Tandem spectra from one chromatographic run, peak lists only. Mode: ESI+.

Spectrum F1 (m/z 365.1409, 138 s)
High:
365.1366
Low:
111.0726,153.0564,207.0145,218.9708,249.0875,279.1041,289.0866,335.1968,363.1566

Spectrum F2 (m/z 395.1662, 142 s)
High:
209.0778
Mid:
210.0786
Low:
119.0387,159.0164,167.0640,177.0935,207.0987,264.1180,378.3444,392.9539

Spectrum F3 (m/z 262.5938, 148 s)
High:
251.0846
Mid:
161.0991,175.0749
Low:
105.0734,119.0865,159.1192,167.0659,187.1106,242.0855,247.1323

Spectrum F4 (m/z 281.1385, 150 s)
High:
281.1344
Low:
100.9347,149.0198,157.0669,163.1191,193.0868,208.1057,245.9874,264.1682,279.1082

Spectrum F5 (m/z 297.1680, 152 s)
High:
297.1668
Mid:
245.1138
Low:
95.0506,136.0860,149.0600,191.0701,204.0528,239.0458,257.2472,295.1536

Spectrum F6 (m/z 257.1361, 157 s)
High:
257.1366
Low:
111.0788,119.0864,141.0862,153.1276,163.1152,164.0829,169.1255,194.1258,207.1432

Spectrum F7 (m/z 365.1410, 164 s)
High:
365.1362
Low:
123.0436,144.0573,150.0604,167.0739,193.0496,210.0778,261.0386,349.1657,362.0607

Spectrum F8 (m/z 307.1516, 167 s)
High:
307.1517
Low:
153.0930,162.9692,167.0708,181.0492,220.0279,240.0335,245.1553,287.1244,305.1335

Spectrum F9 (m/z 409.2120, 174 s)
High:
247.0848
Mid:
131.0388,265.0967
Low:
113.0266,129.0239,185.1115,193.0732,248.0890,249.1114,363.2073

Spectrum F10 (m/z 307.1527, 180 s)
High:
307.1516
Low:
127.0407,149.0950,153.0660,165.0750,201.0111,247.0816,268.1298,285.1446,305.1275

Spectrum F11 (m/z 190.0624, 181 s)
High:
125.0962
Mid:
97.1004,135.0785,171.1009
Low:
107.0865,126.1006,136.0835,143.1076,153.0913,190.0605

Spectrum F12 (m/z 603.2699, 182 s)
High:
415.1625
Mid:
209.0487,227.0584,245.0698,263.0811,416.1671
Low:
153.0227,417.1666,418.1643,419.1565

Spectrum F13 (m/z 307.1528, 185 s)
High:
307.1508
Low:
97.0282,99.0400,158.9888,181.0461,219.1118,222.0557,289.1411,292.1196,305.1332

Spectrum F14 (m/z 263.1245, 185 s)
High:
155.1031,173.0562,190.0661,217.0832,229.1433,263.1256
Mid:
190.1407,191.1419,205.0843,235.0938

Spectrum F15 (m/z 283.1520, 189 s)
High:
283.1521
Low:
91.0578,107.0491,137.0618,153.0848,153.1398,212.1229,225.0885,253.0883,281.1382

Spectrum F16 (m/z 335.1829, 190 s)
High:
335.1833
Low:
105.0321,125.0940,149.0601,158.1049,169.0502,171.0986,215.0225,237.1650,319.1866

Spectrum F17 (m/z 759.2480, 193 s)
High:
549.1575
Mid:
550.1588
Low:
181.0525,221.0791,546.1445,546.6604,551.1666,561.8127,577.1584,759.2457

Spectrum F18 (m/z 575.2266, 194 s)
High:
365.1349
Mid:
366.1391,367.2183
Low:
103.0509,179.0054,181.0530,259.1077,363.1298,425.1564,473.1229

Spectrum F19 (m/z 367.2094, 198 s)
High:
365.1350,367.2061
Mid:
251.1267,309.1655,365.1929
Low:
196.1141,252.1297,310.1671,310.2004,365.2278

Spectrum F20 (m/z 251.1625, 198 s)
High:
251.1612
Low:
98.9550,104.0564,109.0659,121.0689,136.0512,199.1494,209.1681,238.1521,249.1416

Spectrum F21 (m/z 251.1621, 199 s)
High:
251.1608
Mid:
195.0954,249.1447
Low:
105.0769,121.1008,127.0743,143.0685,153.1274,217.1531,231.0689

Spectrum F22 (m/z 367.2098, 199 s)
High:
251.1255,365.1344,367.2083
Mid:
309.1684,365.1890
Low:
101.0564,105.0647,165.0877,203.1392,290.1891

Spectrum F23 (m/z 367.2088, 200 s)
High:
365.1333,367.2096
Mid:
251.1255,291.1532,293.1349,309.1689,365.1937
Low:
109.0638,243.0994,310.1705

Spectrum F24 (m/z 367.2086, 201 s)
High:
365.1343,365.1936,367.2068
Mid:
251.1234,309.1635
Low:
181.0462,243.0940,252.1275,293.1411,305.1001

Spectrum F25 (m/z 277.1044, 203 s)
High:
277.1042
Low:
131.0859,132.9889,135.9677,143.1067,155.0377,163.0759,193.0776,231.0962,275.1294

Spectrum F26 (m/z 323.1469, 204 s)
High:
323.1464
Low:
150.9360,154.1207,233.1158,233.1500,265.1073,269.1583,279.0806,285.2750,321.1690

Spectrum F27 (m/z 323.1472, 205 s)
High:
323.1459
Low:
107.0900,117.0901,149.0975,229.0879,230.0973,234.0799,305.1771,321.1223,321.1699

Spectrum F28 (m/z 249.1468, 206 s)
High:
249.1458
Low:
92.9458,123.0788,130.0727,147.1231,170.0549,187.1507,193.0773,207.1316,247.1304

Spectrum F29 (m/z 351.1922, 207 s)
High:
349.1997
Mid:
111.0460,154.1225,170.0560,171.0657,181.1331,183.1003,225.1118,253.1046,349.2531

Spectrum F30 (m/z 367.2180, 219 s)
High:
365.1346
Mid:
365.1942
Low:
123.0456,127.0739,191.1096,243.1100,267.1529,348.1017,349.1970,365.2356

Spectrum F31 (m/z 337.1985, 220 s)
High:
337.1981
Mid:
335.1862
Low:
117.0728,129.0701,166.0856,207.1059,215.1335,251.0679,285.1381,335.2256

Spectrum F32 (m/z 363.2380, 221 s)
High:
164.0752,195.0959,311.2168
Mid:
97.1030,105.0363,194.1367,217.1483,245.1138,346.2253,361.1977

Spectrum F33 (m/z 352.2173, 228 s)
High:
352.2148
Low:
107.0487,128.0601,181.0621,199.0904,209.0846,223.1324,237.1099,257.1367,277.0977

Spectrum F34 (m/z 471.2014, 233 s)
High:
309.1486
Mid:
233.0763,261.1077,310.1516,469.2455
Low:
162.0659,191.0924,215.0869,233.1075,235.0794

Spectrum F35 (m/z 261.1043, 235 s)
High:
149.1289,159.0814,171.0986,203.0853,204.9568,217.1296,223.1680,227.0967,259.0963
Mid:
199.0932

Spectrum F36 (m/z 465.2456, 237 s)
High:
227.1262,261.1089
Mid:
228.1289
Low:
193.1628,245.1398,251.1236,262.1089,366.1996,431.2659,463.2683

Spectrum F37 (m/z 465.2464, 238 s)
High:
227.1257,261.1082
Mid:
251.1259,262.1093,465.2414
Low:
132.0458,228.1291,259.1682,411.2419,431.2340

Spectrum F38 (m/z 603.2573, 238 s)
High:
365.1352
Mid:
261.1099,366.1378
Low:
183.0713,237.0853,239.1254,301.1246,367.2074,371.2424,519.3162

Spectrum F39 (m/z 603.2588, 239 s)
High:
365.1347
Mid:
261.1091,366.1389
Low:
109.0595,177.0026,276.1287,355.1703,367.2120,410.7476,442.4353

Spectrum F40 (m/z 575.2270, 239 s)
High:
337.1046
Mid:
261.1112,338.1068
Low:
207.1409,232.1308,295.1595,334.1449,337.1998,365.1309,421.0583

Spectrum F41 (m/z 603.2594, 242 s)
High:
365.1370
Mid:
261.1091,366.1415
Low:
193.0855,227.0669,243.0152,285.1514,364.1783,366.0381,569.5202

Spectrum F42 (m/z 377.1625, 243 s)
High:
258.1013
Low:
99.0460,105.0337,163.0809,197.0127,277.0763,295.0865,296.0864,341.2367,375.1848

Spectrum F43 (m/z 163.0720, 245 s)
High:
105.0341,163.0753
Low:
81.0063,106.0367,122.0179,123.0832,137.0990,140.0291

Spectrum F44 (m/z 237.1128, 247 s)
High:
105.0330,163.0748
Low:
106.0360,115.0743,161.1418,164.0795,204.0924,205.0536,215.0284,237.1100

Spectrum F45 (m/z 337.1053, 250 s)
High:
337.1026
Mid:
335.1807,335.2198
Low:
203.1078,257.1588,276.0691,293.0510,295.0846,311.0479,314.0461

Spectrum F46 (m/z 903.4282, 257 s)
High:
301.0958,471.1917
Mid:
227.0577,245.0690,263.0792,283.0850,472.1923,473.1990,903.4232
Low:
319.1015

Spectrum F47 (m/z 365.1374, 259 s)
High:
365.1362
Mid:
237.0953,363.2067
Low:
107.0837,109.0596,137.0268,151.0751,163.0149,219.0896,267.1507

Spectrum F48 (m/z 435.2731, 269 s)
High:
435.2699
Mid:
433.2561
Low:
227.1330,229.1427,341.2070,400.2351,414.2001,415.2406,419.2531,433.2194

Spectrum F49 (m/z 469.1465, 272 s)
High:
469.1461
Low:
226.1630,260.1809,261.1124,277.1838,332.1819,433.2586,435.2746,453.2419,467.2626

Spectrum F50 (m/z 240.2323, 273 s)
High:
163.0753,240.2329
Mid:
105.0334
Low:
106.0379,118.0990,164.0803,165.1209,211.1019,213.0185,220.1047

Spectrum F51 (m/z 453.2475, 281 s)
High:
453.2439
Mid:
227.1271
Low:
99.0448,101.0625,111.0808,143.1043,155.0897,209.1394,358.1783,451.2513

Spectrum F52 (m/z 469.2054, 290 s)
High:
469.2040
Low:
91.0540,128.9030,129.0678,147.1171,195.0964,228.7357,229.0456,229.1419,348.6512

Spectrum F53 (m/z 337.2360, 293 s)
High:
263.1687,335.1856,335.2201,337.2358
Mid:
135.1182,224.0422,275.1321,281.1102,293.0991,335.1345

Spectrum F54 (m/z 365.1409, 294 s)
High:
139.9703,155.1045,206.0856,209.0473,225.1147,239.1226,254.0663,291.0128,304.1374,336.1397

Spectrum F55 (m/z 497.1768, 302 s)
High:
497.1778
Low:
107.0920,117.0944,119.0842,261.1103,277.1806,309.1858,322.6810,379.1607,495.2843

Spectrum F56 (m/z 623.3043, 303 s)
High:
623.3043
Low:
105.0342,149.0999,306.1345,337.1023,353.1653,366.1769,586.3754,620.3764,621.3571

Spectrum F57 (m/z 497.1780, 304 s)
High:
497.1758
Low:
203.0968,209.1192,233.0770,253.1396,261.1069,446.6779,447.3085,463.3143,495.2891

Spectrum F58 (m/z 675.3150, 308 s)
High:
437.1915
Mid:
438.1945,439.2009
Low:
105.0708,119.0896,125.0919,137.1409,281.9473,365.1375,673.3646

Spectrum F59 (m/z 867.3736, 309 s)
High:
453.1678
Mid:
454.1721,455.1675
Low:
135.0788,168.0771,415.2062,437.1892,456.1770,784.1129,864.4965

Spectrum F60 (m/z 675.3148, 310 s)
High:
437.1934
Mid:
365.1349,438.1978
Low:
119.0852,227.1297,261.1136,453.2399,472.2669,641.3571,673.3668

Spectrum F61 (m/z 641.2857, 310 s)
High:
641.2849
Mid:
227.0643,245.0726,263.0804
Low:
149.0949,227.1277,303.1118,401.2235,437.1893,639.3428

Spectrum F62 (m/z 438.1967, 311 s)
High:
438.1954
Mid:
105.0708,175.1112,195.1241,221.1352,235.1059,277.1507,369.0967,385.2355,436.2682

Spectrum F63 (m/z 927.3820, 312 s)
High:
927.3817
Mid:
321.9230,545.9645,923.0090,924.0251
Low:
184.0789,193.1008,512.3461,569.2733,678.9974

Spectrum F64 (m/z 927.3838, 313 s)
High:
927.3846
Mid:
247.1479,923.0088
Low:
204.0945,277.9292,345.9391,565.9531,627.2848,799.4813,925.0137

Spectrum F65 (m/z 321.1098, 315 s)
High:
321.1095
Low:
141.0661,185.1162,199.0680,213.0505,224.1403,257.0571,277.0725,291.1281,319.1852

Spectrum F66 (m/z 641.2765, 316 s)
High:
641.2795
Mid:
227.1258,639.3625
Low:
163.0734,199.1426,389.1715,583.3632,586.8161,611.2327,638.3122

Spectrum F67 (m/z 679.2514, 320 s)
High:
337.1051,365.1348
Mid:
366.1401
Low:
167.8736,176.1203,338.1086,365.1872,367.1487,469.2482,659.4061

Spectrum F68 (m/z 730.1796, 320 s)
High:
416.0658,434.0748
Mid:
149.0598,197.0097,417.0683,435.0750,730.1728
Low:
105.0340,436.0774,693.4395

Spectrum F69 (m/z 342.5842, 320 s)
High:
105.0332,149.0585
Mid:
163.0742,239.0003,265.0153,283.0235,340.1095
Low:
176.9976,194.9738,285.0293

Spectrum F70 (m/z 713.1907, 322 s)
High:
399.0730
Mid:
149.0594,160.9889,197.0107,227.1278,400.0790,417.0837,418.0836
Low:
215.0257,337.1005

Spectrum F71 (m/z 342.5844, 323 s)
High:
105.0329,149.0591
Mid:
125.0967,163.0739,265.0161,267.0160,283.0250,285.0245,340.1107,341.0840

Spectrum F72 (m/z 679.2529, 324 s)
High:
337.1042,365.1357
Mid:
366.1400
Low:
119.0842,157.0843,290.1758,317.2151,367.2391,454.2652,677.3836

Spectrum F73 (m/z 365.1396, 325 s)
High:
365.1345
Low:
96.0534,136.0813,163.1012,218.0829,269.1954,323.1636,333.2143,335.6805,363.1666

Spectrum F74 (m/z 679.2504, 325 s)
High:
365.1357
Mid:
337.1019,338.1104,366.1388
Low:
258.0814,287.1659,339.1013,457.2275,675.4223,677.4006

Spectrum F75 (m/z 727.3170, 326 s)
High:
409.2023,727.3117
Mid:
225.1633,337.1047,338.1103,339.2483,340.2467
Low:
154.0796,226.1630,273.1898

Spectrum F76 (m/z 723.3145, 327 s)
High:
337.1042
Mid:
338.1083,409.1993,645.3075
Low:
128.0871,243.1804,338.1657,345.2026,595.8129,646.3137

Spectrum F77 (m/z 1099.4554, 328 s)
High:
1099.4546
Mid:
860.3891
Low:
129.0738,193.0994,205.0932,559.2684,616.8690,679.3218,799.3469,800.3524

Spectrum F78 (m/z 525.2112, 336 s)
High:
525.2085
Low:
177.1299,183.0609,189.1744,276.1490,305.1024,356.1571,372.0596,409.1175,523.3059

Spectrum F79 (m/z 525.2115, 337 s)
High:
525.2078
Low:
105.0688,109.0928,157.0844,165.0801,248.0840,260.1681,277.2633,282.1044,455.3424

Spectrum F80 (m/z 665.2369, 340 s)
High:
351.1194
Mid:
337.1028,352.1174,663.3380
Low:
213.8669,351.2026,353.1316,387.1151,441.2365,625.4114

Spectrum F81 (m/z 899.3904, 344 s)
High:
899.3878
Low:
154.0738,199.1523,277.1927,290.1826,337.2161,479.2335,599.2797,614.2053,659.2977

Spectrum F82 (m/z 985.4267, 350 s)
High:
985.4219
Low:
115.0530,129.0723,137.0268,204.0908,219.1176,235.1669,303.2116,363.2291,625.2960

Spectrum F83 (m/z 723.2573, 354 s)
High:
381.1097
Mid:
382.1117,385.2640
Low:
105.0319,163.0838,243.1298,365.1333,383.1085,386.2748,544.2656

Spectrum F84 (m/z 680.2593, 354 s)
High:
337.1033,365.1348
Mid:
366.1336
Low:
183.0661,187.9510,338.1095,339.1084,387.2517,471.2348,677.3509

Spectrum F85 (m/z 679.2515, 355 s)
High:
337.1036,365.1350
Mid:
338.1108
Low:
220.0988,223.1355,247.1642,263.1688,272.0672,339.1162,366.1381

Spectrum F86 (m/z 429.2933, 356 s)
High:
429.2935
Low:
111.0892,142.0906,182.1166,183.1415,196.0953,197.0982,357.2759,398.2131,427.2335

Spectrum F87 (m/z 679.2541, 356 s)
High:
337.1026
Mid:
338.1100,365.1357,366.1390
Low:
335.2243,367.2202,441.7169,512.6646,589.3185,677.4395

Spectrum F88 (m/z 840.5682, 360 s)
High:
840.5623
Mid:
365.1307
Low:
109.1074,167.1403,233.1920,377.2352,491.1785,823.5400,824.5594,837.4385

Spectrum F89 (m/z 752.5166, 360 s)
High:
752.5156
Low:
101.0625,121.0658,122.0729,149.0950,227.0670,366.1427,574.2559,736.4736,749.4373

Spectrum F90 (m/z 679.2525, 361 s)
High:
337.1035,365.1362
Mid:
366.1392
Low:
171.1143,261.1118,319.1872,337.2053,338.1140,357.2082,675.2935

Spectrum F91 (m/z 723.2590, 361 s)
High:
381.1090
Mid:
382.1121,383.1095
Low:
98.1082,304.6714,351.6831,365.1318,379.1429,396.2749,528.7557

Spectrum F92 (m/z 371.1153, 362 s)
High:
105.0339,163.0748,371.1142
Mid:
369.1165
Low:
106.0378,164.0772,295.0446,297.0366,309.0951,357.0425

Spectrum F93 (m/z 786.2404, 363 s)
High:
444.0939
Mid:
163.0752,322.0539,462.1056,463.1118,786.2483
Low:
179.0035,191.1454,215.0254,445.1016

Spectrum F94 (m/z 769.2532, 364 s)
High:
427.1057
Mid:
105.0330,179.0011,428.1102,445.1154
Low:
107.0468,305.0700,365.1323,429.2216,476.2377

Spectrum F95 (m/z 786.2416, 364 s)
High:
444.0973,462.1086
Mid:
105.0335,160.9900,445.1003
Low:
179.0014,215.0223,365.1315,399.1156,464.1039

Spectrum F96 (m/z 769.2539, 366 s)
High:
427.1068
Mid:
105.0339,428.1081,445.1166,446.1190
Low:
98.1320,179.0033,215.0262,277.0731,399.1155

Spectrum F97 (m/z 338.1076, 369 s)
High:
338.1092
Mid:
105.0373,128.1142,130.9972,234.2290,236.0124,285.1482,294.0482,307.1755,319.1887

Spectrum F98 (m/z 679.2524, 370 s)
High:
365.1350
Mid:
337.1030,366.1396
Low:
227.1959,337.1987,338.1066,343.2249,367.1421,479.2797,677.4354

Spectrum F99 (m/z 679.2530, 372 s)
High:
365.1356
Mid:
337.1020,366.1408
Low:
109.0700,229.1389,237.1254,319.1901,338.1102,480.6865,677.3684

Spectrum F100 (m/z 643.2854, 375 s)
High:
365.1360
Mid:
366.1387
Low:
157.1043,163.1141,194.1702,205.1194,223.1340,233.1168,367.1437,620.1130

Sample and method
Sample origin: Homo sapiens
MS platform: maXis
Run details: material: skin swab
Title: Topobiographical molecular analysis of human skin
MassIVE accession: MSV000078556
